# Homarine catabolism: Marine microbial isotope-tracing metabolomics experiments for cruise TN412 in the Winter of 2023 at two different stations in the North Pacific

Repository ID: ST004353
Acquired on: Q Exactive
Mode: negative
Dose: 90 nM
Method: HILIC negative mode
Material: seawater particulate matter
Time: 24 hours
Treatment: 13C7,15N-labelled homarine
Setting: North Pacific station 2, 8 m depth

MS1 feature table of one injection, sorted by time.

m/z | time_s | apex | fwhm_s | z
187.081 | 314 | 5.7e4 | 54 | -
61.017 | 316 | 2.5e5 | 8 | -
170.996 | 316 | 6.9e4 | 16 | -
74.990 | 316 | 6.5e4 | 15 | -
211.912 | 316 | 6.4e4 | 8 | -
172.051 | 316 | 5.4e4 | 9 | -
105.982 | 316 | 5.1e4 | 6 | -
126.066 | 316 | 4.6e4 | 16 | -
61.017 | 317 | 4.7e5 | 11 | -
119.060 | 317 | 2.4e5 | 7 | -
220.084 | 317 | 6.1e4 | 6 | -
185.046 | 317 | 5.6e4 | 29 | -
187.098 | 317 | 4.8e4 | 11 | -
207.088 | 317 | 4.7e4 | 11 | -
93.000 | 318 | 2.8e5 | 15 | -
132.039 | 320 | 5.2e4 | 19 | -
80.011 | 321 | 4.8e5 | 221 | -
155.036 | 321 | 1.3e5 | 17 | -
108.032 | 321 | 9.0e4 | 9 | -
146.046 | 321 | 8.2e4 | 23 | -
241.084 | 321 | 7.1e4 | 18 | -
178.073 | 321 | 6.9e4 | 19 | -
197.083 | 321 | 6.4e4 | 15 | -
141.030 | 321 | 6.1e4 | 10 | -
68.024 | 321 | 6.0e4 | 20 | -
151.070 | 321 | 5.9e4 | 14 | -
215.105 | 321 | 5.9e4 | 19 | -
78.918 | 321 | 5.7e4 | 17 | -
149.071 | 321 | 5.5e4 | 35 | -
61.011 | 321 | 5.4e4 | 7 | -
121.040 | 321 | 3.3e5 | 34 | -
174.078 | 321 | 2.0e5 | 19 | -
137.035 | 321 | 1.6e5 | 39 | -
119.035 | 321 | 1.2e5 | 8 | -
96.044 | 321 | 8.6e4 | 8 | -
131.061 | 321 | 6.9e4 | 15 | -
93.019 | 321 | 6.8e4 | 4 | -
141.066 | 321 | 5.8e4 | 22 | -
85.003 | 321 | 5.4e4 | 20 | -
175.098 | 322 | 4.8e4 | 8 | -
171.138 | 324 | 4.8e4 | 6 | -
76.987 | 326 | 4.4e5 | 18 | -
170.072 | 326 | 6.1e4 | 21 | -
272.019 | 326 | 6.0e4 | 48 | -
172.051 | 326 | 5.0e4 | 36 | -
120.043 | 326 | 4.8e4 | 21 | -
257.116 | 326 | 4.7e4 | 13 | -
64.018 | 327 | 5.3e4 | 21 | -
80.916 | 327 | 5.2e4 | 19 | -
824.726 | 329 | 8.3e4 | 8 | -
135.970 | 329 | 6.4e4 | 39 | -
176.046 | 329 | 6.3e4 | 36 | -
377.983 | 329 | 6.0e4 | 38 | -
151.070 | 329 | 5.1e4 | 14 | -
123.067 | 330 | 1.6e5 | 24 | -
164.057 | 330 | 6.0e4 | 33 | -
251.105 | 330 | 5.0e4 | 16 | -
111.055 | 331 | 5.3e5 | 23 | -
114.019 | 331 | 2.6e5 | 7 | -
125.035 | 331 | 2.3e5 | 17 | -
214.082 | 331 | 1.3e5 | 6 | -
72.992 | 331 | 1.0e5 | 25 | -
193.073 | 331 | 9.0e4 | 20 | -
559.815 | 331 | 7.1e4 | 22 | -
135.038 | 331 | 5.7e4 | 23 | -
115.014 | 331 | 5.7e4 | 16 | -
115.039 | 331 | 5.3e4 | 7 | -
64.005 | 331 | 5.2e4 | 37 | -
226.073 | 331 | 4.7e4 | 22 | -
149.054 | 332 | 6.7e4 | 71 | -
134.046 | 332 | 1.8e5 | 6 | -
61.027 | 332 | 6.8e4 | 35 | -
199.170 | 332 | 5.0e4 | 61 | -
207.066 | 333 | 7.8e4 | 16 | -
121.029 | 333 | 6.8e4 | 33 | -
108.032 | 333 | 6.5e4 | 11 | -
137.046 | 334 | 1.2e5 | 39 | -
246.930 | 334 | 5.4e4 | 6 | -
120.019 | 335 | 1.5e5 | 23 | -
126.030 | 335 | 1.1e5 | 5 | -
97.003 | 335 | 9.7e4 | 14 | -
149.082 | 335 | 9.2e4 | 39 | -
123.030 | 335 | 9.1e4 | 19 | -
100.003 | 335 | 7.7e4 | 6 | -
85.003 | 335 | 6.6e4 | 16 | -
126.066 | 335 | 6.5e4 | 6 | -
96.019 | 335 | 5.9e4 | 21 | -
165.041 | 335 | 5.4e4 | 29 | -
128.034 | 335 | 4.8e4 | 28 | -
61.036 | 336 | 8.2e4 | 21 | -
61.003 | 341 | 1.2e5 | 14 | -
139.937 | 341 | 1.0e5 | 66 | -
103.029 | 341 | 6.2e4 | 9 | -
257.116 | 341 | 5.5e4 | 10 | -
61.037 | 341 | 5.5e4 | 22 | -
206.950 | 342 | 1.6e5 | 5 | -
161.083 | 343 | 2.7e5 | 44 | -
109.941 | 343 | 1.3e5 | 71 | -
146.054 | 343 | 1.1e5 | 9 | -
117.045 | 343 | 1.1e5 | 36 | -
